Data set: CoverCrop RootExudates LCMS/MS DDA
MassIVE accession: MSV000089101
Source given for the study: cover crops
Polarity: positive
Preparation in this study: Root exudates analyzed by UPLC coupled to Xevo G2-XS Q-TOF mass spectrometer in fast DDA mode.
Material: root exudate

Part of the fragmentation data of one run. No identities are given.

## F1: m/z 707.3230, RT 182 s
<peaks>
[496.2215,100]
[495.2151,66]
[499.0544,60]
[676.8069,55]
[350.1930,41]
[350.1302,37]
[499.0850,36]
[690.3368,34]
[574.2733,31]
[213.1250,31]
[689.3134,30]
[463.2553,28]
[609.1346,26]
[449.2166,25]
[689.7563,25]
[281.3199,22]
[351.1236,22]
[219.1019,21]
[399.0405,21]
[600.2471,21]
[440.2044,19]
[446.2245,19]
</peaks>

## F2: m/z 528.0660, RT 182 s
<peaks>
[413.0618,100]
[412.0712,38]
[220.0653,36]
[424.2571,35]
[511.1391,35]
[249.1546,29]
[375.2277,29]
[377.0440,29]
[452.0862,29]
[134.1177,28]
[364.1440,27]
[286.0806,26]
[369.0418,26]
[229.1174,25]
[354.2123,24]
[249.1251,23]
[510.0606,23]
[363.1692,22]
[396.0616,21]
[366.1391,21]
[213.0400,21]
[213.1340,21]
</peaks>

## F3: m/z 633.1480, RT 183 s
<peaks>
[507.1318,100]
[402.6544,92]
[409.1168,72]
[356.0740,44]
[412.0018,41]
[473.2366,40]
[508.1126,39]
[429.6832,37]
[456.8560,34]
[557.1880,33]
[341.0862,32]
[357.1772,31]
[86.0605,25]
[317.0597,25]
[454.1385,25]
[497.0903,25]
[502.1831,25]
[562.2073,25]
[605.3843,25]
[339.1634,24]
[368.1107,24]
[384.0265,24]
</peaks>

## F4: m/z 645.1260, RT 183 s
<peaks>
[233.1191,100]
[461.1371,96]
[502.1075,96]
[286.2425,77]
[493.7342,73]
[317.1474,71]
[528.0770,70]
[609.1797,68]
[343.1794,64]
[426.1027,61]
[627.2090,61]
[121.0406,57]
[323.0603,54]
[409.1513,52]
[627.8484,50]
[351.1681,48]
[399.0242,48]
[557.1608,48]
[592.2563,48]
[428.1747,46]
[588.2866,46]
[627.2979,46]
</peaks>

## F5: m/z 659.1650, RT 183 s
<peaks>
[659.1649,100]
[309.1156,41]
[342.1552,31]
[337.0739,31]
[643.3097,29]
[301.0893,28]
[436.1415,24]
[624.1127,22]
[299.0352,20]
[483.1541,20]
[177.0570,19]
[255.1713,19]
[350.1037,19]
[185.0343,18]
[442.1728,18]
[358.1425,18]
[499.0669,18]
[591.5785,18]
[234.1136,17]
[247.0706,17]
[397.1767,17]
[613.9716,17]
</peaks>

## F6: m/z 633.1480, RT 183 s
<peaks>
[633.1429,100]
[505.0974,16]
[580.2338,13]
[547.0463,11]
[412.0540,9]
[245.1616,9]
[86.0984,9]
[451.5344,9]
[364.1243,8]
[507.0819,7]
[507.1379,7]
[461.1575,7]
[253.1195,7]
[201.1268,7]
[479.8042,7]
[618.7333,7]
[259.1036,6]
[399.1239,6]
[508.1357,6]
[518.2452,6]
[572.1093,6]
[599.1245,6]
</peaks>

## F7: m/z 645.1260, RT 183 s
<peaks>
[143.1345,100]
[455.1176,91]
[437.4821,63]
[628.2171,46]
[602.3220,45]
[90.0527,43]
[259.0974,39]
[327.0817,38]
[128.0720,37]
[211.1409,33]
[546.1894,30]
[270.0981,29]
[283.0943,29]
[370.1701,29]
[395.0683,29]
[417.1456,29]
[215.1025,28]
[474.1432,28]
[543.1512,28]
[602.2354,28]
[428.1209,27]
[575.2255,27]
</peaks>

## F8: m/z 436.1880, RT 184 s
<peaks>
[202.0794,100]
[155.0825,80]
[385.0200,69]
[436.1910,63]
[127.0385,58]
[292.8504,50]
[100.1189,43]
[208.1317,43]
[116.0407,40]
[312.1030,39]
[184.1382,38]
[418.2195,38]
[393.2480,37]
[380.1400,36]
[231.1023,34]
[241.0794,33]
[244.0952,32]
[284.0228,32]
[376.9557,32]
[418.1057,32]
[339.2033,31]
[81.0314,29]
</peaks>

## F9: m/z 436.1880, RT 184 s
<peaks>
[436.1903,100]
[418.2126,67]
[337.1634,67]
[204.0910,64]
[241.1150,59]
[378.6700,56]
[273.0942,49]
[350.1064,47]
[400.1999,45]
[254.1787,44]
[126.0705,41]
[189.0536,40]
[281.1214,40]
[378.1243,40]
[119.0524,39]
[390.1070,39]
[112.1102,34]
[136.0768,33]
[154.0765,33]
[275.1112,33]
[378.0949,33]
[245.0014,31]
</peaks>

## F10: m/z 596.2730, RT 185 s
<peaks>
[578.2896,100]
[222.1531,58]
[596.2804,47]
[578.2690,39]
[579.3002,25]
[508.2210,19]
[240.1659,15]
[264.1056,14]
[378.9890,14]
[578.1965,14]
[112.1162,12]
[258.1645,11]
[579.2720,11]
[402.2275,11]
[223.1513,11]
[222.1403,11]
[557.0305,10]
[244.1676,10]
[422.9659,10]
[458.1203,10]
[258.1815,9]
[223.1681,9]
</peaks>

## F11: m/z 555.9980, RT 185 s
<peaks>
[392.9935,100]
[435.9810,35]
[496.0294,30]
[497.0028,29]
[495.9816,27]
[496.0158,26]
[436.9831,21]
[495.9965,20]
[418.9572,19]
[320.0045,18]
[86.0968,17]
[391.9750,16]
[467.0245,15]
[350.9769,15]
[536.2291,14]
[393.9545,12]
[319.9941,12]
[312.0291,12]
[439.9871,11]
[393.9923,10]
[86.1043,9]
[277.2032,9]
</peaks>

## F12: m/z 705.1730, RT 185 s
<peaks>
[697.2596,100]
[602.3002,94]
[341.0540,90]
[621.7955,88]
[415.2294,82]
[577.0261,73]
[372.2356,65]
[574.7125,63]
[346.1245,61]
[522.1044,61]
[202.0728,59]
[471.2402,59]
[619.2202,59]
[387.0728,57]
[579.1461,57]
[693.7712,57]
[355.0857,55]
[378.1608,53]
[444.1813,53]
[660.0895,53]
[413.0825,51]
[217.0106,49]
</peaks>

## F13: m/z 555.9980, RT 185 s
<peaks>
[496.0050,100]
[392.9958,99]
[436.9899,61]
[435.9775,28]
[392.9790,25]
[496.9976,25]
[431.7828,20]
[350.9807,18]
[498.0163,18]
[422.9786,17]
[350.9920,17]
[374.9788,17]
[513.0475,15]
[314.1842,14]
[421.0988,12]
[227.1005,11]
[393.9743,11]
[394.1193,11]
[277.1088,11]
[435.9997,11]
[467.0472,11]
[349.9819,10]
</peaks>

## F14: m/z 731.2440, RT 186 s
<peaks>
[229.1555,100]
[212.1334,12]
[212.1211,5]
[100.1108,3]
[341.0448,3]
[244.1165,2]
[455.1055,2]
</peaks>

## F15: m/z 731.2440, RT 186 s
<peaks>
[229.1558,100]
[212.1281,12]
[230.1556,11]
[731.2458,6]
[624.1229,6]
[100.1116,5]
[453.2006,5]
[274.1363,3]
[376.1399,3]
[482.1847,3]
[418.0709,3]
[589.9672,3]
[591.7986,2]
[580.2570,2]
[129.0667,2]
[252.0444,2]
[397.1541,2]
[514.1243,2]
[696.3323,2]
[379.1005,2]
</peaks>

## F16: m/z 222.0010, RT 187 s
<peaks>
[204.0209,100]
[162.0112,69]
[179.0125,41]
[193.0325,29]
[169.0568,28]
[130.0635,27]
[131.0745,24]
[180.0205,21]
[141.0672,20]
[163.1113,17]
[151.0187,17]
[193.0230,15]
[149.0216,14]
[194.0325,14]
[152.0295,12]
[117.0560,12]
[140.0516,12]
[165.0283,11]
[166.0496,11]
[186.0662,10]
[170.0574,9]
[141.0544,9]
</peaks>

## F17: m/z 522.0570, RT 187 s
<peaks>
[497.0650,100]
[341.0498,81]
[498.0686,48]
[180.0239,38]
[222.0324,38]
[499.0717,37]
[209.0279,32]
[383.0585,31]
[377.0242,28]
[343.0493,27]
[134.0558,26]
[379.0190,24]
[499.0530,20]
[344.0523,20]
[385.0578,20]
[342.0562,18]
[244.9941,17]
[426.0288,16]
[277.0463,16]
[134.0400,15]
[222.0408,15]
[500.0780,13]
</peaks>

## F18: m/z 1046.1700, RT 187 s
<peaks>
[543.0545,100]
[1046.1558,94]
[542.0635,53]
[544.0516,39]
[541.0583,33]
[544.0745,27]
[545.0668,11]
[851.4363,10]
[1043.1661,9]
[1029.2950,9]
[1028.2456,8]
[525.0901,8]
[1027.1852,7]
[963.3505,7]
[688.2047,7]
[864.2626,6]
[1029.1597,6]
[427.0427,6]
[503.0914,6]
[585.2510,6]
[690.5639,6]
[1029.3379,6]
</peaks>

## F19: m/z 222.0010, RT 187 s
<peaks>
[204.0220,100]
[162.0114,93]
[193.0314,59]
[164.0242,42]
[165.0346,35]
[130.0653,31]
[205.0257,28]
[179.0197,27]
[180.0224,26]
[141.0572,22]
[140.0509,21]
[149.0182,21]
[163.1099,20]
[179.0104,20]
[141.0658,19]
[194.0430,16]
[151.0183,16]
[180.0135,16]
[162.0245,15]
[164.0099,15]
[123.0573,13]
[204.1448,12]
</peaks>

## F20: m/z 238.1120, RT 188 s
<peaks>
[120.0815,100]
[133.1021,41]
[220.1339,22]
[174.1257,21]
[137.0841,19]
[119.0748,18]
[105.0709,14]
[159.1037,14]
[158.0965,10]
[118.0660,10]
[121.0855,9]
[145.0889,7]
[174.1355,7]
[79.0557,6]
[77.0388,6]
[146.0967,5]
[134.1020,4]
[91.0519,4]
[91.0589,4]
[221.1339,4]
[132.0796,3]
[175.1303,3]
</peaks>

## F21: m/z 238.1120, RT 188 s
<peaks>
[120.0809,100]
[133.1014,38]
[174.1280,28]
[220.1337,21]
[137.0842,19]
[159.1050,19]
[105.0705,18]
[119.0740,15]
[77.0391,10]
[118.0676,9]
[121.0850,8]
[91.0583,6]
[158.0963,6]
[145.0877,5]
[79.0541,4]
[152.0709,3]
[146.0962,3]
[91.0506,3]
[145.0937,2]
[132.0834,2]
[93.0709,2]
[172.1134,2]
</peaks>

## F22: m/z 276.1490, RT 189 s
<peaks>
[101.0598,100]
[156.1425,44]
[148.0878,24]
[169.0278,24]
[121.0902,22]
[189.0268,20]
[114.0938,19]
[194.0822,18]
[175.1557,17]
[185.1122,17]
[72.0511,16]
[164.9869,14]
[101.0464,13]
[98.1017,13]
[98.0942,13]
[173.0742,13]
[120.0803,12]
[112.1216,12]
[217.0955,11]
[230.1113,11]
[232.0941,11]
[197.0970,10]
</peaks>

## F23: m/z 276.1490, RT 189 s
<peaks>
[101.0607,100]
[156.1392,60]
[98.0984,52]
[114.0956,19]
[166.0497,11]
[148.0806,10]
[105.0712,10]
[158.0690,10]
[116.0797,9]
[145.0131,9]
[248.1802,9]
[127.0660,8]
[205.0140,8]
[133.0664,8]
[158.1232,8]
[102.0619,8]
[174.1448,8]
[158.0491,7]
[121.0848,7]
[235.0849,6]
[97.0729,6]
[96.0735,6]
</peaks>

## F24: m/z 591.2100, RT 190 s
<peaks>
[591.2180,100]
[174.0364,15]
[209.0457,14]
[319.1029,14]
[390.1229,13]
[509.9452,13]
[288.1359,12]
[129.1078,11]
[444.2786,10]
[573.2259,9]
[317.9800,8]
[367.0461,8]
[558.2494,8]
[553.2902,8]
[174.1508,8]
[133.0929,8]
[204.0920,8]
[331.1038,7]
[391.2765,7]
[572.2737,7]
[256.1276,7]
[411.2085,7]
</peaks>

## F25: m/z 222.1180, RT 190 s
<peaks>
[120.0809,100]
[119.0727,59]
[137.0823,52]
[118.0644,42]
[161.1238,32]
[134.0965,30]
[171.1032,24]
[123.0628,21]
[91.0524,20]
[204.1378,18]
[79.0511,17]
[121.0851,17]
[137.0914,17]
[141.0701,16]
[123.0532,15]
[186.1374,15]
[103.0548,14]
[77.0379,13]
[176.1402,12]
[149.0248,11]
[170.0943,11]
[176.1485,10]
</peaks>

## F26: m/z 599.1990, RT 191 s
<peaks>
[599.1985,100]
[474.1707,83]
[339.1851,69]
[419.1564,52]
[284.1618,49]
[582.2812,47]
[581.1992,43]
[387.0627,43]
[339.1990,38]
[320.0300,34]
[358.2042,30]
[325.1830,28]
[367.1554,28]
[271.0959,27]
[581.2162,26]
[357.2030,25]
[369.1424,25]
[582.2097,25]
[237.1608,25]
[419.1725,25]
[347.1203,24]
[510.1684,24]
</peaks>

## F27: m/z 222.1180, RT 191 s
<peaks>
[120.0803,100]
[137.0827,82]
[119.0721,72]
[186.1307,63]
[134.0966,62]
[123.0561,42]
[91.0525,30]
[118.0616,30]
[118.0679,30]
[176.1437,30]
[161.1218,29]
[171.1046,26]
[81.0455,20]
[149.0267,17]
[79.0520,17]
[121.0855,16]
[146.0973,15]
[95.0621,13]
[122.0667,12]
[170.1079,12]
[162.1259,12]
[147.1060,11]
</peaks>

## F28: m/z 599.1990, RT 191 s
<peaks>
[357.2042,100]
[474.1412,63]
[568.7956,58]
[474.1633,54]
[296.1565,45]
[474.1776,43]
[547.7321,40]
[419.1612,38]
[438.1339,36]
[540.1964,34]
[593.2014,31]
[581.2103,31]
[419.1421,30]
[339.2015,28]
[100.1171,26]
[356.0805,24]
[358.2196,24]
[393.0427,24]
[305.9305,23]
[252.1664,22]
[222.0931,21]
[327.0275,21]
</peaks>

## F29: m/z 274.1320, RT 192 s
<peaks>
[74.0277,100]
[116.0311,63]
[88.0453,52]
[116.0374,44]
[134.0504,42]
[88.0386,40]
[229.1323,37]
[216.1228,37]
[112.1160,33]
[134.0435,30]
[229.1136,29]
[257.0836,28]
[70.0290,27]
[113.0337,25]
[175.0842,24]
[180.0364,23]
[187.0933,23]
[200.1017,22]
[205.0459,22]
[145.0760,22]
[116.0412,21]
[83.0408,21]
</peaks>

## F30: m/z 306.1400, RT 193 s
<peaks>
[224.0929,100]
[206.0848,68]
[288.2500,31]
[217.0490,27]
[106.0727,25]
[225.0913,25]
[160.0794,21]
[154.0630,21]
[205.1100,19]
[203.1624,19]
[202.0289,18]
[148.0830,16]
[225.1042,16]
[151.1258,16]
[159.1113,15]
[93.0777,15]
[160.0707,14]
[265.0571,14]
[189.1209,13]
[207.0806,12]
[163.0832,12]
[208.1047,12]
</peaks>

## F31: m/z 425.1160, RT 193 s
<peaks>
[307.0804,100]
[145.0303,63]
[407.1013,60]
[324.1332,58]
[252.0995,54]
[297.0728,48]
[329.0930,39]
[242.0945,37]
[407.2092,36]
[257.0300,36]
[409.1773,35]
[248.0384,34]
[131.1228,33]
[275.1061,32]
[100.0768,31]
[293.1358,31]
[182.0804,30]
[306.1321,30]
[151.0406,29]
[173.0685,29]
[184.0605,29]
[300.1029,29]
</peaks>

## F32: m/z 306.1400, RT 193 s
<peaks>
[224.0874,100]
[224.1005,52]
[206.0783,44]
[245.0459,40]
[217.0547,39]
[202.0265,31]
[91.0524,27]
[217.0436,25]
[178.0846,25]
[190.0774,20]
[261.1754,20]
[80.0512,18]
[289.0352,18]
[160.0726,17]
[172.0685,17]
[202.0372,17]
[151.0956,15]
[303.0304,15]
[198.0883,14]
[249.0590,14]
[215.1559,14]
[145.0621,13]
</peaks>

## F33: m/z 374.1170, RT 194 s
<peaks>
[177.0591,100]
[177.0468,24]
[172.1399,17]
[156.0698,17]
[199.0719,16]
[97.0316,15]
[101.0761,14]
[130.0659,14]
[145.0310,13]
[195.0728,13]
[202.0672,12]
[206.1289,12]
[271.0655,12]
[197.0545,12]
[178.0588,11]
[274.0758,11]
[333.2022,10]
[178.0664,10]
[218.1187,10]
[108.0492,10]
[174.1581,9]
[357.0742,9]
</peaks>

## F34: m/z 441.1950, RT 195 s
<peaks>
[240.1583,100]
[202.0719,62]
[218.0462,41]
[156.0678,39]
[222.1472,33]
[352.1807,26]
[222.1568,18]
[379.1388,16]
[423.2126,12]
[241.1604,12]
[353.1849,11]
[266.1132,11]
[117.0781,10]
[352.1658,10]
[361.1079,9]
[219.0314,9]
[121.1051,9]
[261.1351,9]
[276.0506,8]
[184.0829,7]
[124.0494,7]
[297.0914,7]
</peaks>

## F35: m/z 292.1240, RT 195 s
<peaks>
[210.0771,100]
[192.0662,53]
[210.9979,50]
[91.0549,30]
[211.0109,27]
[157.0925,19]
[174.1362,18]
[173.1226,15]
[167.0056,13]
[149.0349,13]
[252.0379,13]
[136.0391,11]
[111.0445,11]
[136.1194,9]
[229.1373,9]
[167.0804,9]
[83.0864,9]
[233.1275,9]
[171.0809,9]
[164.0701,9]
[229.1572,9]
[139.0714,8]
</peaks>

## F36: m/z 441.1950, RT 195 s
<peaks>
[240.1603,100]
[222.1509,56]
[156.0672,45]
[202.0708,42]
[352.1776,40]
[218.0450,36]
[379.1408,15]
[381.1165,15]
[190.0515,13]
[423.2068,12]
[379.1265,11]
[144.0249,11]
[248.0930,10]
[124.1100,10]
[381.1312,9]
[202.0848,9]
[423.1151,9]
[164.1011,7]
[241.1690,7]
[236.9355,7]
[219.0335,7]
[158.0796,6]
</peaks>

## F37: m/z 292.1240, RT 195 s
<peaks>
[210.0763,100]
[211.0008,93]
[192.0656,70]
[91.0544,62]
[167.0114,28]
[139.0812,24]
[193.0701,21]
[136.0370,21]
[164.0711,19]
[111.0849,16]
[157.0973,14]
[174.1563,11]
[136.9402,10]
[91.0631,9]
[245.1005,9]
[210.1225,8]
[203.1270,8]
[227.0784,8]
[200.1194,8]
[198.1386,8]
[139.0686,7]
[146.0989,7]
</peaks>

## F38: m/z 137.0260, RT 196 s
<peaks>
[77.0387,100]
[121.0314,26]
[78.0394,22]
[107.0471,17]
[65.0425,13]
[93.0502,12]
[93.0334,11]
[93.0586,11]
[82.0518,9]
[107.0581,9]
[110.0366,9]
[97.0119,7]
[94.0622,6]
[79.0535,6]
[94.0421,6]
[115.0539,6]
[96.9635,5]
[102.0360,5]
[109.0669,5]
[120.0828,5]
[51.0248,5]
</peaks>

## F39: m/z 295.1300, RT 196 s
<peaks>
[162.0434,100]
[236.9989,52]
[193.0070,42]
[88.0209,29]
[149.0210,24]
[193.0138,21]
[192.1019,21]
[237.0132,18]
[163.0431,17]
[178.0917,16]
[149.0979,16]
[183.0450,14]
[177.1114,14]
[278.1160,14]
[91.0542,14]
[147.1120,14]
[156.0718,14]
[157.0939,14]
[147.1230,13]
[138.0908,12]
[88.0326,11]
[250.0918,10]
</peaks>

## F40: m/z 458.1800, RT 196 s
<peaks>
[184.0727,100]
[237.9603,32]
[104.1088,31]
[241.1326,29]
[152.0704,28]
[337.1052,28]
[86.0977,27]
[358.1204,25]
[397.1366,24]
[368.1348,19]
[241.0796,18]
[204.1367,17]
[285.0426,17]
[121.0654,16]
[359.0203,15]
[187.0727,15]
[208.1346,14]
[274.1045,14]
[310.1366,14]
[263.0944,14]
[325.0181,14]
[396.2029,13]
</peaks>

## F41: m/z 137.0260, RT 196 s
<peaks>
[77.0402,100]
[107.0496,34]
[121.0302,31]
[77.0356,30]
[93.0336,30]
[77.0463,27]
[78.0465,17]
[78.0397,14]
[79.0542,12]
[121.0234,11]
[107.0546,11]
[65.0440,11]
[63.0241,10]
[92.0517,8]
[65.0396,7]
[66.0510,7]
[55.9331,6]
[68.9986,6]
[65.0364,6]
[94.0427,5]
[94.0639,5]
</peaks>

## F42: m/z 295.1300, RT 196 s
<peaks>
[162.0388,100]
[236.9989,56]
[88.0269,29]
[162.0508,23]
[161.0920,23]
[88.0216,21]
[193.0087,20]
[168.0657,16]
[152.0677,14]
[125.1023,11]
[149.0215,11]
[122.0657,10]
[198.1496,10]
[173.1008,9]
[110.0637,9]
[216.0876,8]
[227.0472,8]
[174.0534,8]
[156.0671,8]
[275.3445,8]
[190.9997,7]
[222.1058,7]
</peaks>

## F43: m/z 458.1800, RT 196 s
<peaks>
[184.0744,100]
[320.1581,30]
[182.0506,20]
[412.2098,20]
[183.0361,19]
[208.0224,19]
[441.2612,19]
[383.2643,19]
[354.1305,18]
[197.0821,16]
[302.1561,15]
[83.0912,14]
[212.1691,14]
[273.9900,14]
[327.0685,14]
[104.1153,14]
[237.9519,14]
[342.2154,13]
[284.0717,13]
[152.0800,12]
[288.1868,11]
[313.0143,11]
</peaks>

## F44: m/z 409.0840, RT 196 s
<peaks>
[247.0558,100]
[247.0675,32]
[391.1004,27]
[246.0621,22]
[392.2095,15]
[306.2118,15]
[391.1726,14]
[184.0806,14]
[104.1088,13]
[206.1471,13]
[251.0893,13]
[324.1278,13]
[266.0760,13]
[185.0442,12]
[246.0529,12]
[269.0638,12]
[409.0792,12]
[119.0504,12]
[156.0663,12]
[250.1881,12]
[295.1635,12]
[282.1738,11]
</peaks>

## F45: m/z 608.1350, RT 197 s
<peaks>
[419.0803,100]
[429.0776,46]
[301.0708,33]
[447.0826,29]
[258.0993,26]
[479.1165,18]
[155.0845,15]
[533.1255,14]
[302.0784,14]
[545.1349,14]
[590.0267,13]
[448.0744,12]
[219.1055,12]
[257.0771,11]
[463.2281,10]
[155.0776,10]
[344.0496,9]
[376.0959,9]
[458.3083,9]
[271.1345,9]
[303.0343,8]
[177.1708,8]
</peaks>

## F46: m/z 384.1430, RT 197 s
<peaks>
[271.0930,100]
[208.1394,83]
[183.0433,81]
[320.1600,74]
[121.1061,47]
[287.1137,39]
[253.0800,36]
[150.0530,35]
[156.0697,30]
[367.2029,28]
[139.0554,26]
[252.0498,26]
[269.0779,25]
[338.1935,24]
[112.0829,24]
[130.0656,24]
[367.1847,24]
[156.1513,23]
[180.1315,23]
[149.1008,23]
[156.0625,23]
[172.1218,23]
</peaks>

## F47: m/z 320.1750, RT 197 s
<peaks>
[219.9486,100]
[91.0581,41]
[237.9565,40]
[175.9567,39]
[175.9641,22]
[149.9765,20]
[147.9616,18]
[175.0893,17]
[238.1103,14]
[115.0483,14]
[238.0021,14]
[236.9959,13]
[149.0232,13]
[104.0230,13]
[175.9478,13]
[120.0860,13]
[238.0683,12]
[228.0774,12]
[169.1285,12]
[156.1432,11]
[243.1714,11]
[293.1165,11]
</peaks>

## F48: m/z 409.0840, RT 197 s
<peaks>
[247.0564,100]
[246.0484,27]
[383.2159,21]
[247.0732,21]
[264.1298,16]
[392.2001,16]
[349.1841,15]
[156.0656,15]
[378.0904,13]
[228.1674,13]
[365.2188,11]
[365.1316,11]
[257.1636,11]
[323.0697,11]
[156.0726,11]
[159.0841,10]
[322.0648,10]
[158.0840,9]
[380.2116,9]
[143.1185,9]
[185.0419,9]
[277.1145,9]
</peaks>

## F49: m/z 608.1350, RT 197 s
<peaks>
[419.0814,100]
[601.6595,47]
[419.0627,34]
[447.0983,31]
[448.0987,30]
[447.0796,27]
[534.1293,26]
[591.2612,24]
[429.0706,22]
[420.1018,20]
[336.0733,20]
[429.0913,17]
[487.2015,14]
[479.1243,14]
[447.0567,13]
[389.1184,12]
[297.0439,12]
[353.1602,12]
[145.0610,11]
[266.0874,11]
[447.2363,10]
[285.0484,10]
</peaks>

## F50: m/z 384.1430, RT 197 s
<peaks>
[320.1662,100]
[271.0883,65]
[251.1433,51]
[274.1523,50]
[367.1379,46]
[167.1279,41]
[227.0605,40]
[366.2004,40]
[272.1078,39]
[247.0720,38]
[338.1726,38]
[170.1043,38]
[98.0670,37]
[126.0619,33]
[174.0863,31]
[183.0468,31]
[155.0701,30]
[349.0801,30]
[183.0541,29]
[252.1728,29]
[218.0776,28]
[259.1286,28]
</peaks>

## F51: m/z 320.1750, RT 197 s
<peaks>
[219.9477,100]
[237.9580,66]
[175.9568,64]
[220.0971,21]
[146.1217,20]
[104.0264,18]
[303.1507,16]
[147.9664,16]
[150.9845,15]
[149.0218,15]
[175.9653,14]
[121.0284,14]
[284.1800,13]
[237.9992,13]
[230.0597,12]
[105.0725,12]
[147.9574,11]
[119.9655,11]
[238.1178,10]
[190.0566,10]
[143.0893,10]
[147.9744,10]
</peaks>

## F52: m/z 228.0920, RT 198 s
<peaks>
[128.0318,100]
[128.0408,84]
[82.0264,54]
[100.0409,39]
[101.0257,25]
[82.0325,23]
[72.0515,20]
[111.0803,16]
[188.0565,15]
[55.0208,14]
[155.0913,13]
[129.0682,13]
[167.0863,12]
[168.0735,12]
[127.0640,12]
[130.0658,12]
[122.0319,10]
[83.0237,10]
[138.0273,9]
[83.0371,9]
[123.9816,9]
[72.0384,9]
</peaks>

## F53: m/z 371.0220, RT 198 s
<peaks>
[210.1494,100]
[128.0717,19]
[182.1531,15]
[227.1767,14]
[202.0789,14]
[100.1130,13]
[116.0525,11]
[211.1588,10]
[225.1250,9]
[110.9781,8]
[227.1850,7]
[182.0908,7]
[164.1465,7]
[190.1429,7]
[237.0812,6]
[129.0716,6]
[154.1268,6]
[81.0741,6]
[210.1293,6]
[286.1231,6]
[149.0803,6]
[354.2343,6]
</peaks>

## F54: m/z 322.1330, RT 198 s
<peaks>
[229.0860,100]
[167.0886,60]
[211.0715,38]
[212.0859,28]
[149.0233,22]
[230.0953,20]
[211.0802,14]
[167.0798,12]
[190.1440,11]
[247.0991,11]
[178.0930,10]
[146.0642,10]
[211.0924,10]
[176.1500,10]
[189.0951,10]
[239.1019,10]
[91.0565,9]
[181.0565,9]
[175.0415,8]
[202.0592,8]
[117.0733,7]
[134.0613,7]
</peaks>

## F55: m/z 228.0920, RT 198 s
<peaks>
[128.0338,100]
[82.0278,20]
[100.0432,17]
[155.0547,12]
[101.0272,12]
[100.0350,10]
[82.0344,9]
[153.0743,8]
[101.0195,7]
[164.1493,7]
[135.1201,6]
[100.9321,6]
[111.0819,6]
[105.0684,6]
[83.0855,6]
[183.1461,5]
[172.1130,5]
[155.0764,5]
[129.0649,5]
[91.0537,4]
[67.0526,4]
[110.0259,4]
</peaks>

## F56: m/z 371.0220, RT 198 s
<peaks>
[210.1485,100]
[182.1616,33]
[128.0703,21]
[149.0267,15]
[107.0547,15]
[209.1649,14]
[256.0984,14]
[99.0122,12]
[107.0873,11]
[228.1040,11]
[230.0952,10]
[353.1540,9]
[244.2077,9]
[130.0562,9]
[215.0601,9]
[154.0430,9]
[236.0946,8]
[354.1900,8]
[162.0896,8]
[327.1919,8]
[204.9913,8]
[246.0422,8]
</peaks>

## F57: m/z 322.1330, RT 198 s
<peaks>
[229.0849,100]
[211.0757,74]
[167.0816,56]
[229.0943,55]
[167.0889,33]
[211.0663,28]
[230.1012,25]
[182.0432,24]
[193.0672,22]
[182.0548,22]
[287.1864,22]
[129.0749,21]
[230.0881,20]
[211.1235,18]
[173.0590,17]
[151.0434,17]
[129.0695,16]
[193.0598,16]
[149.0329,14]
[212.0857,14]
[166.0860,13]
[160.1297,12]
</peaks>

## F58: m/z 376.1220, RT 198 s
<peaks>
[156.0661,100]
[142.0572,55]
[319.1463,47]
[142.0482,41]
[114.0562,38]
[319.1307,32]
[202.0748,24]
[130.0646,17]
[275.1123,16]
[152.0740,16]
[286.1717,16]
[243.0903,16]
[128.0743,12]
[265.0775,11]
[184.0863,11]
[278.2108,10]
[154.1315,10]
[97.0643,9]
[118.0688,9]
[175.0943,9]
[84.0451,9]
[174.1471,9]
</peaks>

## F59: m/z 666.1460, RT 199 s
<peaks>
[537.1181,100]
[391.0511,73]
[359.0218,52]
[591.1243,43]
[359.0740,35]
[199.0705,29]
[393.0577,28]
[391.0642,23]
[361.0934,19]
[360.0303,19]
[393.0742,17]
[394.0692,14]
[648.1572,11]
[638.1196,10]
[528.6487,9]
[392.0520,8]
[538.1245,8]
[251.0017,8]
[287.1312,8]
[621.1850,8]
[592.1170,8]
[434.0903,8]
</peaks>

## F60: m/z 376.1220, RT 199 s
<peaks>
[142.0490,100]
[156.0677,75]
[114.0553,56]
[142.0561,31]
[118.0674,28]
[202.0702,28]
[319.1377,27]
[102.0568,24]
[84.0463,21]
[294.0977,19]
[157.0738,19]
[128.0711,18]
[156.0822,18]
[130.0638,17]
[330.1114,16]
[213.0835,13]
[275.1121,13]
[359.1849,12]
[170.1018,11]
[134.1267,11]
[243.1162,10]
[203.0855,9]
</peaks>
